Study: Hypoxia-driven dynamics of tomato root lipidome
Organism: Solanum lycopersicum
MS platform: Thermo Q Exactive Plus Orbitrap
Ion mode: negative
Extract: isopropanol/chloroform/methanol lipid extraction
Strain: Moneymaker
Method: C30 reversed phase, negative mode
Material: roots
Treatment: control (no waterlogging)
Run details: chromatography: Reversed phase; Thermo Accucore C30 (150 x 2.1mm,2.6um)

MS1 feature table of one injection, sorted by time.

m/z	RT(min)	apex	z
131.9143	18.86	1.6e5	-
543.4781	18.86	8.5e4	1
112.9805	18.91	1.8e5	-
294.9502	18.91	8.7e4	-
158.9677	18.93	6.2e4	-
128.0340	18.96	6.7e4	-
127.0386	18.96	5.3e4	-
113.0233	18.97	2.0e5	-
100.9245	18.97	1.9e5	-
115.9590	18.97	5.7e4	-
113.0225	18.98	1.7e5	-
224.8798	18.99	1.8e5	-
112.9803	18.99	1.7e5	-
188.8870	18.99	9.4e4	-
160.8915	18.99	7.5e4	-
222.8777	19.00	4.1e5	-
118.9228	19.00	4.1e5	-
117.9177	19.00	2.7e5	-
216.8791	19.00	2.4e5	-
221.8783	19.00	1.7e5	-
162.8923	19.00	1.3e5	-
333.8559	19.00	9.4e4	-
117.9237	19.00	9.0e4	-
115.9149	19.00	6.9e4	-
133.9223	19.01	4.1e5	1
134.8934	19.01	4.1e5	-
220.8769	19.01	2.7e5	-
131.9143	19.01	2.0e5	1
218.8774	19.01	1.7e5	-
134.9205	19.01	1.1e5	-
118.9351	19.01	1.0e5	-
127.0387	19.01	6.0e4	-
144.9161	19.01	5.6e4	-
142.9278	19.02	4.2e5	-
149.9357	19.02	3.0e5	1
130.9277	19.02	1.8e5	-
332.8549	19.02	5.5e4	-
117.9177	19.03	2.7e5	-
146.9205	19.03	2.2e5	-
228.9053	19.03	1.2e5	-
102.9305	19.03	6.8e4	-
200.8581	19.04	2.8e5	-
160.9173	19.04	2.7e5	-
160.9344	19.04	8.0e4	-
259.9005	19.05	1.6e5	-
114.9327	19.06	3.2e5	-
112.9450	19.06	1.6e5	-
210.9158	19.06	1.4e5	-
199.8503	19.06	8.9e4	-
184.8889	19.06	8.3e4	-
149.9357	19.07	3.4e5	-
219.8781	19.07	2.6e5	-
190.8875	19.07	1.1e5	-
712.6098	19.07	9.7e4	1
101.9226	19.07	7.6e4	-
156.8937	19.07	7.6e4	-
860.6383	19.07	6.8e4	1
113.0238	19.11	1.5e5	-
112.9458	19.12	1.6e5	-
826.5874	19.12	9.4e4	1
780.5973	19.14	1.2e5	1
113.9248	19.18	3.9e5	-
112.9802	19.19	1.9e5	-
134.9205	19.21	9.5e4	-
684.6057	19.23	1.6e5	-
543.4782	19.23	7.8e4	-
797.5794	19.25	4.4e5	1
856.6070	19.25	7.0e4	-
699.5897	19.25	5.7e4	-
113.0237	19.26	1.7e5	-
782.5246	19.26	8.9e4	1
149.9357	19.27	2.8e5	-
956.6652	19.27	8.7e4	-
112.9451	19.28	1.6e5	-
158.9896	19.28	1.0e5	-
158.9096	19.28	5.6e4	-
158.9678	19.29	6.9e4	-
127.0387	19.29	5.8e4	-
112.9462	19.30	1.2e5	-
135.8936	19.30	5.9e4	-
103.0386	19.32	1.3e5	-
142.9278	19.33	3.5e5	-
158.9811	19.33	6.5e4	-
160.9900	19.33	6.0e4	-
113.0226	19.34	1.9e5	-
134.9205	19.35	9.6e4	-
149.9357	19.36	3.0e5	-
117.9177	19.36	2.8e5	-
101.9323	19.36	2.7e5	-
102.9305	19.36	7.1e4	-
113.9248	19.37	4.4e5	-
118.9314	19.37	6.1e4	-
737.5936	19.37	6.1e4	1
868.6074	19.39	2.4e5	1
768.5974	19.39	8.2e4	1
115.9150	19.39	6.3e4	-
113.0233	19.40	2.1e5	-
236.9298	19.40	6.6e4	-
160.9728	19.41	3.3e5	-
814.5872	19.41	5.6e4	-
